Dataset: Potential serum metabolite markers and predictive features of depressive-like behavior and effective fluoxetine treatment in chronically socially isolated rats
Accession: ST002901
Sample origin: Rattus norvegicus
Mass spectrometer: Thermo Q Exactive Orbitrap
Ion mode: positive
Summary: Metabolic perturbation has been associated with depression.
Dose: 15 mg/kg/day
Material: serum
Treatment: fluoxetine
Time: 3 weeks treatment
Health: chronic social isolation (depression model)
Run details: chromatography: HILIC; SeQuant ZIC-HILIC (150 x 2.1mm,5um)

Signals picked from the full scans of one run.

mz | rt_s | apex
102.0336 | 1206 | 3.9e5
171.0053 | 1206 | 2.1e5
61.0285 | 1206 | 1.8e5
227.0334 | 1206 | 1.8e5
193.9733 | 1206 | 1.6e5
296.9698 | 1206 | 1.6e5
213.0178 | 1206 | 1.1e5
212.1487 | 1206 | 7.9e4
340.9960 | 1206 | 6.6e4
255.9432 | 1206 | 6.5e4
146.0598 | 1206 | 4.7e4
251.1850 | 1206 | 4.6e4
200.0337 | 1206 | 4.3e4
200.0225 | 1206 | 4.3e4
143.9965 | 1206 | 4.2e4
102.5353 | 1206 | 3.8e4
123.0487 | 1206 | 3.7e4
98.9747 | 1206 | 2.8e4
151.0863 | 1206 | 2.6e4
269.9590 | 1206 | 2.5e4
209.0362 | 1206 | 2.3e4
89.0594 | 1206 | 2.0e4
198.0102 | 1206 | 2.0e4
157.1333 | 1206 | 2.0e4
118.0860 | 1210 | 1.4e6
90.0912 | 1210 | 7.4e5
123.0550 | 1210 | 7.2e5
144.9819 | 1210 | 7.1e5
90.0548 | 1210 | 7.0e5
130.1588 | 1210 | 5.2e5
125.0150 | 1210 | 4.8e5
130.0860 | 1210 | 4.1e5
83.0577 | 1210 | 3.5e5
195.1224 | 1210 | 3.4e5
102.0548 | 1210 | 2.8e5
222.0545 | 1210 | 2.8e5
60.0446 | 1210 | 2.7e5
140.0013 | 1210 | 2.0e5
180.0440 | 1210 | 2.0e5
186.0182 | 1210 | 1.9e5
88.1118 | 1210 | 1.7e5
96.0442 | 1210 | 1.6e5
174.1597 | 1210 | 9.1e4
168.0098 | 1210 | 7.0e4
212.0317 | 1210 | 5.9e4
84.9591 | 1210 | 5.4e4
299.9697 | 1210 | 5.3e4
220.9341 | 1210 | 5.2e4
178.1222 | 1210 | 5.2e4
310.9853 | 1210 | 4.7e4
312.9420 | 1210 | 3.9e4
142.0971 | 1210 | 3.7e4
242.1023 | 1210 | 3.5e4
241.0490 | 1210 | 3.4e4
167.0187 | 1210 | 3.4e4
323.9305 | 1210 | 3.0e4
237.9991 | 1210 | 2.6e4
151.0305 | 1210 | 2.6e4
134.0710 | 1210 | 2.4e4
152.9946 | 1210 | 2.3e4
158.0121 | 1210 | 2.2e4
213.9824 | 1210 | 2.1e4
362.9250 | 1210 | 2.0e4
115.0538 | 1210 | 1.9e4
270.1906 | 1210 | 1.9e4
210.1119 | 1210 | 1.8e4
182.0251 | 1210 | 1.8e4
207.9889 | 1213 | 4.0e4
184.0025 | 1213 | 2.9e4
167.0220 | 1213 | 2.3e4
172.1328 | 1213 | 2.1e4
212.9791 | 1213 | 2.1e4
370.9564 | 1216 | 2.8e4
152.0996 | 1216 | 1.9e4
84.0572 | 1220 | 4.2e5
393.2964 | 1220 | 8.8e4
189.0729 | 1220 | 7.1e4
209.1378 | 1220 | 4.6e4
225.0288 | 1220 | 4.2e4
128.0815 | 1220 | 3.0e4
249.1550 | 1220 | 2.9e4
264.9599 | 1220 | 2.9e4
64.0159 | 1223 | 8.2e5
103.1227 | 1223 | 1.8e5
165.0098 | 1223 | 3.6e4
133.0315 | 1223 | 1.7e4
167.9982 | 1223 | 1.7e4
136.0480 | 1226 | 2.2e4
74.0964 | 1233 | 1.5e6
141.1131 | 1233 | 2.4e5
288.9209 | 1233 | 2.1e4
116.0799 | 1233 | 2.1e4
104.1068 | 1236 | 1.4e6
218.1381 | 1236 | 2.2e4
77.0700 | 1239 | 3.0e4
190.0706 | 1239 | 2.0e4
274.1390 | 1246 | 7.0e4
140.1067 | 1249 | 2.4e4
64.0159 | 1252 | 8.6e5
83.0577 | 1252 | 3.6e5
213.9825 | 1252 | 2.2e4
294.9379 | 1252 | 2.1e4
332.9471 | 1252 | 2.1e4
204.1226 | 1252 | 2.1e4
145.0492 | 1252 | 1.8e4
174.0814 | 1256 | 2.2e4
205.0411 | 1256 | 1.9e4
103.0581 | 1256 | 1.7e4
133.0856 | 1256 | 1.7e4
104.1068 | 1259 | 1.6e6
83.0685 | 1262 | 7.0e4
83.0520 | 1262 | 6.7e4
81.0472 | 1262 | 3.3e4
218.1607 | 1262 | 2.9e4
130.0496 | 1262 | 2.1e4
192.1015 | 1262 | 1.9e4
133.0631 | 1262 | 1.8e4
118.0860 | 1266 | 1.3e6
132.1016 | 1266 | 7.3e5
114.0660 | 1266 | 6.4e5
114.0911 | 1266 | 2.8e5
141.1131 | 1266 | 2.6e5
168.1227 | 1266 | 1.5e5
97.0394 | 1266 | 7.4e4
232.1115 | 1266 | 6.4e4
394.2996 | 1266 | 3.1e4
238.0818 | 1266 | 2.8e4
164.0665 | 1266 | 1.9e4
92.1100 | 1266 | 1.9e4
372.3178 | 1266 | 1.9e4
392.2862 | 1266 | 1.8e4
286.2367 | 1266 | 1.8e4
84.0609 | 1266 | 1.8e4
226.9509 | 1269 | 1.0e5
83.0688 | 1269 | 6.2e4
227.0834 | 1269 | 6.0e4
140.0012 | 1275 | 3.5e4
134.0710 | 1275 | 2.2e4
148.9931 | 1275 | 1.9e4
223.1061 | 1275 | 1.8e4
105.0422 | 1279 | 6.4e5
130.1588 | 1279 | 5.3e5
83.0805 | 1279 | 3.4e4
72.0807 | 1282 | 1.6e6
89.1071 | 1282 | 1.2e6
132.9869 | 1282 | 2.4e4
83.0398 | 1289 | 3.2e4
138.0659 | 1289 | 1.9e4
84.0572 | 1292 | 3.6e5
61.0286 | 1292 | 2.0e5
355.1536 | 1292 | 1.5e5
134.0809 | 1292 | 2.0e4
74.0964 | 1298 | 1.4e6
270.9768 | 1302 | 2.4e4
118.0860 | 1305 | 1.3e6
146.1649 | 1305 | 6.7e5
132.1017 | 1305 | 6.7e5
90.0548 | 1305 | 5.6e5
60.0558 | 1305 | 3.1e5
141.1132 | 1305 | 2.8e5
60.0446 | 1305 | 2.5e5
135.0025 | 1305 | 1.2e5
83.0685 | 1305 | 6.2e4
107.9666 | 1305 | 4.7e4
256.2626 | 1305 | 2.1e4
130.1224 | 1305 | 2.0e4
184.1441 | 1305 | 1.7e4
64.0159 | 1308 | 9.0e5
144.9819 | 1308 | 6.7e5
80.9478 | 1308 | 7.3e4
222.0675 | 1308 | 5.0e4
163.1155 | 1308 | 2.5e4
121.9741 | 1308 | 1.9e4
114.0912 | 1312 | 3.0e5
82.9448 | 1312 | 2.1e4
104.1068 | 1315 | 1.6e6
132.1017 | 1315 | 6.1e5
90.0548 | 1315 | 4.9e5
180.1016 | 1315 | 2.8e4
130.1588 | 1318 | 5.1e5
61.0286 | 1318 | 2.0e5
239.0967 | 1318 | 4.1e4
121.0718 | 1318 | 1.8e4
83.0399 | 1322 | 4.4e4
189.1707 | 1325 | 2.6e4
123.0913 | 1325 | 2.5e4
174.1346 | 1328 | 5.1e5
157.1082 | 1328 | 2.4e4
114.0660 | 1331 | 5.1e5
167.1063 | 1331 | 2.0e4
167.0068 | 1331 | 1.8e4
166.0973 | 1331 | 1.7e4
139.9876 | 1338 | 1.1e6
184.9852 | 1338 | 7.4e5
199.0008 | 1338 | 6.9e5
181.0140 | 1338 | 6.6e5
226.0115 | 1338 | 3.4e5
131.5333 | 1338 | 5.5e4
140.9954 | 1338 | 4.7e4
123.0805 | 1338 | 4.3e4
